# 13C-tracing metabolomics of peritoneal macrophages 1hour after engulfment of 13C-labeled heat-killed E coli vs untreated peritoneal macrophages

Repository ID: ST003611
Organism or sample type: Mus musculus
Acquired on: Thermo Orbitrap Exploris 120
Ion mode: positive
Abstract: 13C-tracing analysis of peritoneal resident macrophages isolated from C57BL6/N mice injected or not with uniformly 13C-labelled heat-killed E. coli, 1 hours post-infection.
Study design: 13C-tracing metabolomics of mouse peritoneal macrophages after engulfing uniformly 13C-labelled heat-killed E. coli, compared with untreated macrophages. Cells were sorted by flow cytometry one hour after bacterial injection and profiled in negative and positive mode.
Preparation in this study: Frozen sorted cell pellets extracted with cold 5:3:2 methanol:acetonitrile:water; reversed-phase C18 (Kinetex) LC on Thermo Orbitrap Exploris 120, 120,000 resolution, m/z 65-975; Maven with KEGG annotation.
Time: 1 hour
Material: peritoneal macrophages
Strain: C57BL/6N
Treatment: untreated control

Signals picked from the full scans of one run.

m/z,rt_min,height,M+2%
478.293,1.89,6.9e4,-
110.522,1.90,8.0e5,-
141.959,1.90,5.1e5,-
131.974,1.90,3.2e5,-
524.299,1.90,2.5e5,-
546.354,1.90,2.3e5,-
77.999,1.90,1.4e5,-
331.248,1.90,1.1e5,-
68.993,1.90,9.7e4,-
140.068,1.90,9.6e4,-
111.969,1.90,6.7e4,-
113.964,1.90,1.3e6,-
526.314,1.90,4.4e5,-
98.014,1.90,4.0e5,-
99.014,1.90,3.9e5,-
371.240,1.90,2.5e5,-
349.258,1.90,2.3e5,-
212.165,1.90,1.5e5,-
207.159,1.90,1.2e5,-
657.236,1.90,1.1e5,-
230.175,1.90,1.1e5,-
152.995,1.90,8.7e4,-
117.960,1.90,8.6e4,-
243.196,1.90,6.8e4,-
94.547,1.90,6.8e4,-
316.248,1.90,6.8e4,-
367.209,1.91,1.1e6,-
327.217,1.91,4.5e5,-
97.515,1.91,3.1e5,-
166.714,1.91,2.6e5,-
251.162,1.91,1.0e5,-
179.106,1.91,8.4e4,-
211.169,1.91,8.0e4,-
167.216,1.91,1.2e6,-
333.425,1.91,8.7e5,-
166.213,1.91,2.7e5,-
332.421,1.91,1.9e5,-
331.418,1.91,1.8e5,-
88.509,1.91,1.6e5,-
213.185,1.91,1.6e5,-
288.641,1.91,9.8e4,-
165.209,1.91,8.5e4,-
253.178,1.91,7.4e4,-
353.145,1.91,7.3e4,-
223.130,1.91,6.5e4,-
393.298,1.92,6.6e5,-
183.078,1.92,5.6e5,-
187.729,1.92,2.5e5,-
544.338,1.92,1.9e5,-
110.519,1.92,1.6e5,-
814.985,1.92,1.3e5,-
268.063,1.92,1.2e5,-
233.078,1.92,1.2e5,-
205.060,1.92,1.1e5,-
183.138,1.92,8.9e4,-
400.265,1.92,2.0e5,-
219.195,1.92,1.5e5,-
289.138,1.92,1.4e5,-
232.137,1.92,1.1e5,-
381.188,1.92,9.7e4,-
552.294,1.92,8.8e4,-
112.967,1.92,8.1e4,-
357.088,1.93,9.1e5,-
510.392,1.93,1.6e5,-
236.043,1.93,1.4e5,-
111.117,1.93,8.9e4,-
323.146,1.93,7.5e4,-
176.071,1.93,1.0e6,-
652.419,1.93,3.4e5,-
110.521,1.93,2.1e5,-
215.529,1.93,1.8e5,-
386.290,1.93,1.5e5,-
674.401,1.93,9.0e4,-
200.164,1.93,7.7e4,-
271.274,1.93,7.5e4,-
108.518,1.93,7.4e4,-
301.285,1.93,2.6e5,-
295.151,1.93,1.9e5,-
290.269,1.93,1.5e5,-
384.296,1.93,1.3e5,-
367.269,1.93,1.3e5,-
415.261,1.93,1.1e5,-
594.341,1.93,1.1e5,-
285.290,1.93,1.0e5,-
181.988,1.93,9.9e4,-
455.225,1.93,9.5e4,-
318.300,1.93,7.2e4,-
229.216,1.93,7.0e4,-
266.173,1.94,4.5e5,-
399.764,1.94,4.4e5,-
367.173,1.94,2.4e5,-
186.222,1.94,2.3e5,-
389.251,1.94,2.2e5,-
249.221,1.94,8.4e4,-
362.217,1.94,8.2e4,-
153.993,1.94,7.8e4,-
221.115,1.94,6.8e4,-
840.575,1.94,6.6e4,-
385.183,1.94,6.5e4,-
226.180,1.94,1.2e6,-
